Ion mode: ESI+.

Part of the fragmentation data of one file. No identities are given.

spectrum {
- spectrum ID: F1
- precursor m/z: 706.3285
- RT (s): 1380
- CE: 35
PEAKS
690.3052	21
689.3016	71
672.2938	2
671.2900	7
604.2685	21
603.2650	94
586.2562	4
585.2546	16
518.2312	13
517.2280	79
500.2205	5
499.2178	21
432.1944	14
431.1911	100
414.1842	3
413.1804	22
346.1577	9
345.1543	86
328.1473	6
327.1437	56
259.1177	19
242.1105	5
241.1072	66
}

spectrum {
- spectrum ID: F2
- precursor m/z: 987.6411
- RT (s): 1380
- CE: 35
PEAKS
901.3678	4
883.3574	4
815.3311	3
797.3204	4
729.2942	3
711.2838	4
643.2571	3
625.2468	4
597.4240	11
539.2099	4
508.3397	5
494.3242	100
476.3136	17
453.1734	2
}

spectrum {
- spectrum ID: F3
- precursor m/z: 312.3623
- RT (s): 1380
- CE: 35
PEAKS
312.3623	100
252.9556	1
184.0729	1
}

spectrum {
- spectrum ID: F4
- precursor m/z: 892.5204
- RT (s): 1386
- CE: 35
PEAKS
833.5304	3
833.4463	8
815.4361	7
768.5508	9
577.2615	11
576.2586	100
556.2538	4
520.3390	5
517.1853	14
503.3311	7
502.3284	70
497.1804	3
393.1933	4
}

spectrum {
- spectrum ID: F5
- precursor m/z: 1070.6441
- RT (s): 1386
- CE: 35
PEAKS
1042.5459	3
1040.6687	3
1039.6711	4
1018.5429	4
999.5211	3
998.5189	31
975.5212	11
974.5184	36
811.9815	29
811.4801	96
810.9786	100
799.9828	7
799.4805	29
798.9789	35
559.3569	3
558.3544	13
551.8139	10
551.3123	24
544.3386	3
539.8139	9
539.3118	25
535.3582	8
534.3539	38
526.3270	8
521.3419	7
520.3387	21
503.3310	4
502.3276	16
}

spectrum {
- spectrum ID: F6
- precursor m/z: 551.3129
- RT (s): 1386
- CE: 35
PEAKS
527.3320	9
526.3286	33
526.2625	4
523.2131	5
522.7790	10
522.2777	51
521.7761	100
521.3426	6
520.3393	10
513.2726	2
512.7708	6
503.3320	9
502.3286	37
502.2637	9
499.2130	5
479.1865	3
473.1970	2
465.2454	8
425.2140	7
383.1795	2
371.1795	2
361.2734	3
337.2731	5
287.1458	3
240.0989	7
}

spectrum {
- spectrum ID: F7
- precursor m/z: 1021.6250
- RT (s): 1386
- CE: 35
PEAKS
545.3424	3
544.3389	30
521.3427	12
520.3390	100
503.3319	8
502.3284	84
443.2546	2
}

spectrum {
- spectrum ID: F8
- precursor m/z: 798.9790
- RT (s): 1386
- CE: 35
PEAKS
781.5571	3
780.5527	5
558.2854	4
540.3150	11
539.8138	55
539.3124	100
534.3544	5
520.3390	5
510.2776	3
509.7754	7
503.3311	4
502.3282	18
}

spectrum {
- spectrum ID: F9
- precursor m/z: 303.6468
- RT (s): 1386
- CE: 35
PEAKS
295.1433	10
274.1100	3
267.1301	4
241.1028	7
240.0993	100
184.0730	29
181.0258	2
104.1066	22
}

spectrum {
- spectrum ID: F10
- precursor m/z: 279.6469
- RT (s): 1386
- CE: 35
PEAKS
271.1432	13
263.1417	3
261.2212	3
252.1355	2
241.1030	7
240.0994	100
184.0731	21
169.0452	7
158.0389	2
112.9907	4
104.1067	18
}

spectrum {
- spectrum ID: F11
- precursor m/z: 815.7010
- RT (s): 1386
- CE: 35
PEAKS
797.6853	100
796.6774	30
757.5135	52
729.4016	54
551.3023	11
}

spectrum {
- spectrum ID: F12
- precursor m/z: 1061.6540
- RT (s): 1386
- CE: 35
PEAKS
568.3386	4
543.3241	13
542.3212	100
534.3550	3
494.3236	3
484.2508	4
483.2476	38
}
